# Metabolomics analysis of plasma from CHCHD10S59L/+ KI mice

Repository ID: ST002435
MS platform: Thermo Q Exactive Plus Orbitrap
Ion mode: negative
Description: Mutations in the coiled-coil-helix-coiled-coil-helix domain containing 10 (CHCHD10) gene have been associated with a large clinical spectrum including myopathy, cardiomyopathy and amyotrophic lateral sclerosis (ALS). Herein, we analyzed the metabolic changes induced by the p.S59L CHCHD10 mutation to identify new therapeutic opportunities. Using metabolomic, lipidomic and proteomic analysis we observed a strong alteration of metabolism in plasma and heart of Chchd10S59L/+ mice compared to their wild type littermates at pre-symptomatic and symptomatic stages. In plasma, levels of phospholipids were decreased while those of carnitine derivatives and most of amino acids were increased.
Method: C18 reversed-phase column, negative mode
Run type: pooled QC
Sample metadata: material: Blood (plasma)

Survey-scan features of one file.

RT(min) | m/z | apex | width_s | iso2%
14.11 | 89.023 | 8.5e5 | 46 | -
14.11 | 271.228 | 4.3e5 | 23 | -
14.11 | 508.876 | 1.9e5 | 8 | -
14.11 | 313.239 | 3.9e5 | 3 | -
14.11 | 491.323 | 2.2e5 | 4 | -
14.12 | 299.223 | 2.9e5 | 3 | -
14.13 | 456.162 | 1.7e5 | 2 | -
14.13 | 463.209 | 1.0e6 | 3 | -
14.13 | 726.458 | 9.5e5 | 5 | 12
14.13 | 427.159 | 6.0e5 | 2 | -
14.13 | 592.363 | 4.0e5 | 9 | -
14.13 | 531.196 | 4.0e5 | 3 | -
14.13 | 694.431 | 3.8e5 | 5 | -
14.13 | 457.192 | 3.3e5 | 3 | -
14.13 | 525.178 | 2.3e5 | 2 | -
14.13 | 599.184 | 1.7e5 | 3 | -
14.14 | 457.318 | 1.9e5 | 2 | -
14.16 | 501.179 | 3.3e5 | 2 | -
14.16 | 575.183 | 2.5e5 | 2 | -
14.16 | 569.167 | 2.2e5 | 2 | -
14.16 | 432.161 | 1.9e5 | 2 | -
14.16 | 637.154 | 1.6e5 | 2 | -
14.16 | 439.209 | 1.1e6 | 3 | 7
14.16 | 403.159 | 6.9e5 | 2 | -
14.16 | 433.191 | 5.2e5 | 2 | -
14.16 | 704.416 | 2.2e5 | 6 | -
14.16 | 480.310 | 5.5e5 | 4 | -
14.16 | 507.196 | 3.7e5 | 3 | -
14.17 | 526.352 | 4.4e5 | 13 | -
14.18 | 419.317 | 7.0e5 | 3 | -
14.18 | 299.260 | 5.6e5 | 3 | -
14.18 | 401.291 | 3.4e5 | 2 | -
14.18 | 478.182 | 1.7e5 | 4 | -
14.19 | 100.932 | 6.3e5 | 1 | -
14.19 | 427.164 | 4.0e5 | 3 | 31
14.19 | 325.239 | 2.4e5 | 2 | -
14.19 | 483.196 | 8.7e5 | 3 | -
14.19 | 551.183 | 5.2e5 | 4 | -
14.19 | 545.167 | 4.5e5 | 4 | -
14.19 | 649.443 | 2.7e5 | 2 | -
14.19 | 643.426 | 2.6e5 | 2 | -
14.19 | 581.456 | 2.1e5 | 2 | -
14.19 | 690.436 | 1.9e5 | 7 | -
14.19 | 717.432 | 1.7e5 | 2 | -
14.19 | 377.164 | 1.6e5 | 3 | -
14.19 | 779.402 | 1.6e5 | 2 | -
14.20 | 477.179 | 8.0e5 | 3 | -
14.20 | 466.167 | 2.6e5 | 3 | -
14.20 | 619.171 | 2.5e5 | 4 | -
14.20 | 393.214 | 1.8e5 | 3 | -
14.20 | 331.123 | 1.7e5 | 6 | -
14.21 | 613.154 | 3.3e5 | 4 | -
14.21 | 681.142 | 2.3e5 | 4 | -
14.22 | 408.162 | 2.8e5 | 4 | -
14.22 | 114.933 | 7.4e5 | 8 | -
14.22 | 115.907 | 4.5e5 | 1 | -
14.23 | 115.932 | 3.4e5 | 3 | -
14.23 | 114.989 | 2.1e5 | 17 | -
14.23 | 112.997 | 1.6e5 | 2 | -
14.23 | 405.302 | 1.6e5 | 2 | -
14.23 | 102.956 | 5.0e5 | 32 | -
14.24 | 354.302 | 2.3e5 | 2 | -
14.25 | 650.869 | 3.3e5 | 9 | -
14.25 | 440.889 | 3.0e5 | 13 | -
14.26 | 429.302 | 1.6e5 | 3 | -
14.28 | 433.333 | 8.6e5 | 2 | 4
14.28 | 184.915 | 3.6e5 | 20 | -
14.28 | 501.321 | 1.8e5 | 3 | -
14.29 | 491.324 | 3.3e5 | 3 | -
14.29 | 508.877 | 2.9e5 | 11 | -
14.29 | 327.255 | 2.3e5 | 3 | -
14.30 | 304.914 | 4.5e5 | 14 | -
14.30 | 449.151 | 2.2e5 | 9 | -
14.30 | 576.865 | 2.1e5 | 8 | -
14.30 | 644.852 | 1.7e5 | 10 | -
14.30 | 582.882 | 5.7e5 | 13 | -
14.30 | 328.904 | 2.5e5 | 14 | -
14.30 | 718.857 | 2.3e5 | 9 | -
14.30 | 306.920 | 2.2e5 | 12 | -
14.30 | 260.902 | 1.7e5 | 30 | -
14.31 | 352.286 | 1.7e5 | 3 | -
14.33 | 698.426 | 2.8e5 | 5 | -
14.33 | 636.388 | 5.3e5 | 7 | -
14.33 | 396.892 | 2.9e5 | 13 | -
14.34 | 847.547 | 2.0e5 | 6 | -
14.34 | 362.941 | 3.2e5 | 14 | -
14.35 | 299.223 | 1.9e5 | 5 | -
14.36 | 552.368 | 3.2e5 | 10 | -
14.37 | 329.249 | 7.0e5 | 3 | -
14.37 | 429.302 | 1.7e5 | 3 | -
14.37 | 421.297 | 1.6e5 | 3 | -
14.37 | 173.925 | 4.6e5 | 11 | -
14.38 | 766.309 | 3.2e5 | 5 | -
14.38 | 706.344 | 2.0e5 | 5 | -
14.38 | 313.239 | 1.7e5 | 4 | -
14.38 | 834.296 | 2.0e5 | 5 | -
14.38 | 368.317 | 1.9e5 | 5 | -
14.39 | 722.462 | 1.5e5 | 4 | -
14.39 | 159.946 | 1.6e5 | 8 | -
14.40 | 772.326 | 8.6e5 | 6 | -
14.40 | 698.321 | 5.0e5 | 5 | -
14.40 | 509.344 | 1.9e5 | 7 | -
14.40 | 377.273 | 4.8e5 | 32 | -
14.40 | 640.293 | 4.0e5 | 6 | -
14.40 | 395.278 | 3.8e5 | 2 | -
14.40 | 622.374 | 2.3e5 | 9 | -
14.41 | 115.932 | 4.1e5 | 1 | -
14.41 | 654.309 | 3.9e5 | 11 | -
14.41 | 840.313 | 3.8e5 | 6 | -
14.41 | 115.907 | 2.8e5 | 1 | -
14.41 | 560.331 | 1.9e5 | 5 | -
14.41 | 132.867 | 1.6e5 | 10 | -
14.42 | 722.297 | 1.7e5 | 5 | -
14.42 | 508.341 | 5.7e5 | 8 | -
14.43 | 705.342 | 7.4e5 | 6 | -
14.43 | 638.357 | 3.8e5 | 9 | -
14.43 | 655.312 | 1.8e5 | 6 | -
14.43 | 558.334 | 4.7e5 | 6 | -
14.43 | 256.156 | 1.8e5 | 10 | -
14.43 | 224.129 | 1.6e5 | 11 | -
14.43 | 626.322 | 1.6e5 | 6 | -
14.43 | 223.181 | 1.1e6 | 15 | -
14.43 | 401.309 | 1.7e5 | 19 | -
14.45 | 403.164 | 4.6e5 | 3 | -
14.45 | 850.547 | 2.4e5 | 8 | -
14.46 | 453.179 | 9.0e5 | 3 | -
14.46 | 113.988 | 6.7e5 | 31 | -
14.46 | 521.166 | 5.7e5 | 4 | -
14.46 | 589.154 | 4.9e5 | 4 | -
14.46 | 595.171 | 4.2e5 | 3 | -
14.46 | 663.158 | 2.7e5 | 4 | -
14.46 | 663.414 | 2.6e5 | 2 | -
14.46 | 400.156 | 2.6e5 | 3 | -
14.46 | 437.201 | 1.9e5 | 3 | 26
14.46 | 385.191 | 1.1e6 | 3 | -
14.46 | 459.196 | 9.4e5 | 3 | -
14.46 | 527.183 | 6.2e5 | 3 | -
14.46 | 610.392 | 2.6e5 | 2 | -
14.46 | 353.164 | 2.6e5 | 2 | -
14.46 | 595.426 | 2.4e5 | 2 | -
14.46 | 669.431 | 2.0e5 | 2 | -
14.46 | 737.419 | 1.6e5 | 2 | -
14.47 | 601.444 | 2.4e5 | 2 | -
14.47 | 657.142 | 2.4e5 | 4 | -
14.47 | 341.270 | 2.1e5 | 3 | -
14.47 | 405.160 | 2.1e5 | 3 | -
14.47 | 533.456 | 1.8e5 | 3 | -
14.47 | 369.214 | 1.6e5 | 3 | -
14.47 | 594.398 | 1.5e5 | 2 | -
14.47 | 305.249 | 5.9e5 | 4 | -
14.47 | 731.402 | 1.7e5 | 3 | -
14.48 | 442.167 | 4.1e5 | 5 | -
14.48 | 384.162 | 3.3e5 | 7 | -
14.48 | 281.143 | 2.3e5 | 13 | -
14.48 | 399.255 | 3.5e5 | 3 | -
14.49 | 725.130 | 1.8e5 | 5 | -
14.49 | 246.887 | 1.6e5 | 11 | -
14.49 | 299.223 | 1.5e5 | 3 | -
14.49 | 114.989 | 2.4e5 | 25 | -
14.50 | 447.333 | 2.5e5 | 3 | -
14.51 | 329.249 | 5.2e5 | 2 | -
14.51 | 375.255 | 4.7e5 | 2 | -
14.51 | 402.302 | 2.0e5 | 2 | -
14.53 | 114.933 | 7.5e5 | 19 | -
14.53 | 146.997 | 1.9e5 | 8 | -
14.54 | 498.931 | 4.6e5 | 11 | -
14.54 | 242.176 | 2.3e5 | 3 | -
14.54 | 118.932 | 1.9e5 | 49 | -
14.56 | 678.436 | 2.4e5 | 6 | -
14.56 | 101.923 | 1.6e5 | 9 | -
14.56 | 704.452 | 1.8e5 | 5 | -
14.57 | 351.255 | 6.9e5 | 3 | -
14.57 | 173.925 | 3.8e5 | 6 | -
14.57 | 595.382 | 2.7e5 | 9 | -
14.58 | 305.249 | 5.2e5 | 3 | -
14.58 | 440.889 | 2.8e5 | 9 | -
14.59 | 594.378 | 7.7e5 | 12 | -
14.59 | 133.922 | 1.8e5 | 9 | -
14.59 | 100.925 | 4.9e5 | 23 | -
14.59 | 145.923 | 3.7e5 | 7 | -
14.59 | 101.023 | 2.6e5 | 40 | -
14.59 | 115.907 | 2.4e5 | 1 | -
14.59 | 576.864 | 2.4e5 | 7 | -
14.61 | 100.932 | 2.2e5 | 3 | -
14.61 | 295.175 | 4.2e5 | 22 | -
14.61 | 453.272 | 2.4e5 | 3 | -
14.61 | 496.275 | 1.8e5 | 8 | -
14.62 | 362.171 | 1.9e5 | 13 | -
14.63 | 715.445 | 1.5e5 | 3 | -
14.63 | 485.212 | 1.1e6 | 3 | 5
14.63 | 479.195 | 8.1e5 | 3 | 5
14.63 | 553.199 | 6.6e5 | 3 | -
14.63 | 547.182 | 4.8e5 | 4 | -
14.63 | 429.179 | 4.4e5 | 3 | 38
14.63 | 653.475 | 3.9e5 | 2 | -
14.63 | 689.175 | 2.9e5 | 3 | -
14.63 | 647.458 | 2.5e5 | 2 | -
14.63 | 426.172 | 2.3e5 | 4 | -
14.63 | 563.506 | 1.7e5 | 2 | -
14.63 | 783.433 | 1.6e5 | 2 | -
14.64 | 327.255 | 3.6e5 | 3 | -
14.64 | 585.487 | 2.2e5 | 2 | -
14.64 | 721.463 | 2.1e5 | 2 | -
14.65 | 621.187 | 4.1e5 | 4 | -
14.65 | 468.183 | 3.8e5 | 4 | -
14.65 | 355.265 | 3.6e5 | 2 | -
14.65 | 410.177 | 3.3e5 | 5 | -
14.65 | 615.170 | 4.6e5 | 5 | -
14.65 | 683.158 | 2.4e5 | 5 | -
14.65 | 724.442 | 2.4e5 | 7 | -
14.65 | 463.217 | 1.6e5 | 4 | -
14.66 | 751.145 | 1.8e5 | 5 | -
14.66 | 429.155 | 2.9e5 | 18 | -
14.67 | 361.167 | 9.1e5 | 19 | -
14.67 | 114.933 | 7.4e5 | 6 | -
14.67 | 115.907 | 2.4e5 | 1 | -
14.68 | 115.932 | 2.7e5 | 4 | -
14.69 | 692.452 | 7.5e5 | 7 | 16
14.69 | 113.988 | 6.3e5 | 25 | -
14.69 | 100.932 | 2.7e5 | 3 | -
14.71 | 848.530 | 1.6e5 | 7 | -
14.71 | 100.932 | 2.9e5 | 6 | -
14.71 | 497.142 | 1.9e5 | 10 | -
14.71 | 260.917 | 1.5e5 | 23 | -
14.73 | 331.265 | 3.2e5 | 3 | -
14.73 | 341.180 | 1.9e5 | 17 | -
14.74 | 342.873 | 2.0e5 | 30 | -
14.76 | 134.894 | 2.3e5 | 15 | -
14.76 | 754.489 | 4.7e5 | 6 | 14
14.76 | 328.904 | 2.5e5 | 33 | -
14.76 | 722.462 | 1.6e5 | 6 | -
14.77 | 100.925 | 5.6e5 | 20 | -
14.78 | 146.960 | 5.2e5 | 47 | -
14.80 | 832.536 | 2.0e5 | 10 | -
14.80 | 583.382 | 1.8e5 | 4 | -
14.80 | 114.933 | 6.9e5 | 7 | -
14.81 | 104.953 | 1.9e5 | 62 | -
14.83 | 327.255 | 6.1e5 | 3 | -
14.83 | 582.379 | 4.3e5 | 13 | -
14.84 | 313.239 | 7.1e5 | 3 | -
14.85 | 307.265 | 1.8e5 | 3 | -
14.86 | 146.997 | 1.9e5 | 11 | -
14.86 | 834.552 | 3.8e5 | 5 | -
14.88 | 467.287 | 1.9e5 | 3 | -
14.88 | 89.023 | 6.8e5 | 77 | -
14.89 | 101.923 | 1.6e5 | 8 | -
14.90 | 146.960 | 5.1e5 | 26 | -
14.90 | 407.317 | 1.6e5 | 3 | -
14.90 | 433.333 | 2.7e5 | 3 | -
14.91 | 145.923 | 3.4e5 | 26 | -
14.91 | 114.989 | 1.9e5 | 6 | -
14.93 | 173.925 | 4.6e5 | 24 | -
14.94 | 114.933 | 6.9e5 | 6 | -
14.95 | 101.023 | 2.3e5 | 20 | -
14.96 | 353.270 | 4.0e5 | 3 | -
14.96 | 496.275 | 2.2e5 | 12 | -
14.96 | 850.547 | 2.0e5 | 6 | -
14.99 | 339.255 | 1.7e5 | 3 | -
14.99 | 437.307 | 9.8e5 | 2 | 5
14.99 | 355.322 | 5.5e5 | 3 | -
15.00 | 830.521 | 2.1e5 | 9 | -
15.00 | 328.890 | 1.6e5 | 21 | -
15.02 | 114.933 | 6.6e5 | 9 | -
15.02 | 100.932 | 2.6e5 | 9 | -
15.03 | 712.840 | 2.5e5 | 14 | -
15.03 | 114.989 | 2.1e5 | 8 | -
15.05 | 465.305 | 3.3e5 | 18 | -
15.05 | 100.932 | 2.8e5 | 3 | -
15.05 | 359.190 | 1.8e5 | 18 | -
15.07 | 786.845 | 2.4e5 | 15 | -
15.08 | 515.122 | 3.4e5 | 12 | -
15.08 | 856.536 | 1.6e5 | 9 | -
15.08 | 448.138 | 4.9e5 | 13 | -
15.10 | 413.223 | 6.5e5 | 3 | -
15.10 | 412.193 | 2.8e5 | 6 | -
15.10 | 753.161 | 2.5e5 | 4 | -
15.11 | 419.240 | 8.7e5 | 3 | -
15.11 | 384.192 | 6.1e5 | 3 | -
15.11 | 431.195 | 4.1e5 | 3 | -
15.11 | 623.202 | 3.1e5 | 3 | -
15.11 | 114.989 | 2.2e5 | 26 | -
15.11 | 449.295 | 2.2e5 | 2 | -
15.11 | 351.252 | 1.0e6 | 3 | -
15.11 | 487.227 | 4.9e5 | 3 | -
15.11 | 555.215 | 4.6e5 | 3 | -
15.11 | 481.210 | 4.3e5 | 3 | -
15.11 | 549.198 | 3.7e5 | 4 | -
15.12 | 685.173 | 3.1e5 | 4 | -
15.12 | 428.188 | 3.1e5 | 3 | -
15.12 | 691.190 | 3.0e5 | 4 | -
15.12 | 470.198 | 4.3e5 | 3 | -
15.12 | 759.177 | 1.8e5 | 4 | -
15.12 | 617.185 | 4.5e5 | 4 | -
15.12 | 821.148 | 1.6e5 | 4 | -
15.12 | 583.110 | 1.6e5 | 9 | -
15.13 | 115.907 | 2.6e5 | 2 | -
15.13 | 115.932 | 2.8e5 | 2 | -
15.16 | 375.294 | 5.4e5 | 5 | -
15.16 | 429.214 | 1.6e5 | 4 | -
15.19 | 97.930 | 2.3e5 | 23 | -
15.20 | 117.018 | 1.7e5 | 3 | -
15.21 | 596.394 | 3.5e5 | 11 | -
15.21 | 393.172 | 2.9e5 | 33 | -
15.21 | 114.933 | 5.6e5 | 6 | -
15.21 | 326.188 | 5.0e5 | 31 | -
15.23 | 309.280 | 3.8e5 | 2 | -
15.23 | 100.932 | 2.6e5 | 23 | -
15.26 | 580.340 | 2.7e5 | 2 | -
15.26 | 100.925 | 5.6e5 | 18 | -
15.26 | 567.281 | 2.0e5 | 10 | -
15.27 | 75.007 | 1.7e5 | 6 | -
15.29 | 566.278 | 5.8e5 | 14 | -
15.29 | 634.266 | 2.3e5 | 13 | -
15.29 | 114.933 | 5.9e5 | 12 | -
15.29 | 100.925 | 4.9e5 | 6 | -
15.29 | 860.567 | 3.9e5 | 7 | -
15.29 | 409.312 | 3.0e5 | 2 | -
15.29 | 146.997 | 2.1e5 | 14 | -
15.30 | 101.023 | 2.2e5 | 68 | -
15.30 | 862.583 | 1.7e5 | 5 | -
15.32 | 131.034 | 4.2e5 | 3 | -
15.33 | 237.117 | 3.7e5 | 18 | -
15.35 | 479.302 | 2.1e5 | 9 | -
15.37 | 75.007 | 1.7e5 | 11 | -
15.39 | 858.552 | 5.8e5 | 11 | -
15.39 | 355.286 | 3.3e5 | 2 | -
15.42 | 341.270 | 2.7e5 | 2 | -
15.47 | 383.354 | 3.0e5 | 3 | -
15.48 | 417.341 | 3.9e5 | 34 | -
15.55 | 564.345 | 1.1e6 | 2 | -
15.56 | 97.930 | 2.1e5 | 12 | -
15.57 | 862.583 | 9.4e5 | 7 | -
15.58 | 114.989 | 2.1e5 | 6 | -
15.60 | 100.925 | 5.1e5 | 14 | -
15.61 | 863.587 | 4.8e5 | 7 | -
15.61 | 844.572 | 3.0e5 | 7 | -
15.62 | 100.925 | 4.8e5 | 2 | -
15.64 | 114.989 | 2.0e5 | 5 | -
15.65 | 667.480 | 1.8e5 | 5 | -
15.68 | 119.034 | 1.6e5 | 10 | -
15.69 | 114.989 | 1.8e5 | 2 | -
15.72 | 443.230 | 2.8e5 | 20 | -
15.72 | 472.232 | 2.5e5 | 15 | -
15.73 | 114.989 | 1.8e5 | 2 | -
15.74 | 115.932 | 3.0e5 | 2 | -
15.75 | 817.545 | 7.7e5 | 12 | -
15.77 | 100.932 | 5.2e5 | 3 | -
15.77 | 114.989 | 2.1e5 | 2 | -
15.77 | 621.438 | 5.6e5 | 2 | 10
15.80 | 114.989 | 1.7e5 | 3 | -
15.82 | 269.213 | 2.1e5 | 17 | -
15.82 | 566.278 | 5.1e5 | 15 | -
15.82 | 537.386 | 1.6e5 | 35 | -
15.84 | 465.305 | 4.9e5 | 68 | -
15.84 | 97.930 | 2.2e5 | 11 | -
15.84 | 842.557 | 3.4e5 | 11 | -
15.84 | 100.932 | 2.6e5 | 3 | -
15.84 | 634.266 | 2.2e5 | 14 | -
15.84 | 567.281 | 1.7e5 | 15 | -
15.85 | 114.989 | 1.9e5 | 2 | -
15.87 | 97.930 | 2.1e5 | 3 | -
15.87 | 75.007 | 1.7e5 | 5 | -
15.87 | 843.560 | 1.6e5 | 12 | -
15.87 | 405.193 | 2.4e5 | 23 | -
15.89 | 114.933 | 4.5e5 | 11 | -
15.89 | 338.209 | 3.3e5 | 26 | -
15.90 | 114.989 | 2.0e5 | 4 | -
15.91 | 173.925 | 5.3e5 | 73 | -
15.92 | 100.925 | 5.8e5 | 34 | -
15.92 | 846.588 | 7.0e5 | 7 | 23
15.92 | 536.389 | 5.7e5 | 60 | -
15.93 | 100.932 | 5.9e5 | 1 | -
15.96 | 187.097 | 2.0e5 | 3 | -
15.97 | 114.989 | 1.9e5 | 2 | -
15.99 | 114.933 | 5.0e5 | 4 | -
16.01 | 744.565 | 2.6e5 | 2 | -
16.01 | 84.989 | 1.0e6 | 1 | -
16.05 | 819.560 | 2.5e5 | 12 | -
16.06 | 114.989 | 2.1e5 | 5 | -
16.09 | 745.552 | 5.5e5 | 9 | 13
16.09 | 146.960 | 5.4e5 | 48 | -
16.15 | 114.989 | 2.2e5 | 11 | -
16.17 | 537.389 | 1.5e5 | 3 | -
16.17 | 89.023 | 5.0e5 | 2 | -
16.17 | 97.930 | 2.6e5 | 18 | -
16.17 | 391.226 | 1.8e5 | 24 | -
16.21 | 844.572 | 6.4e5 | 14 | -
16.21 | 89.023 | 4.7e5 | 7 | -
16.21 | 114.933 | 4.7e5 | 10 | -
16.26 | 100.925 | 5.5e5 | 5 | -
16.26 | 114.933 | 4.5e5 | 5 | -
16.27 | 90.932 | 3.7e5 | 57 | -
16.27 | 117.924 | 5.2e5 | 11 | -
16.28 | 115.932 | 3.2e5 | 2 | -
16.30 | 112.997 | 1.6e5 | 2 | -
16.30 | 97.930 | 2.2e5 | 7 | -
16.32 | 100.925 | 4.9e5 | 3 | -
16.34 | 556.309 | 1.7e5 | 2 | -
16.34 | 519.391 | 1.1e6 | 3 | 8
16.34 | 511.328 | 3.2e5 | 17 | -
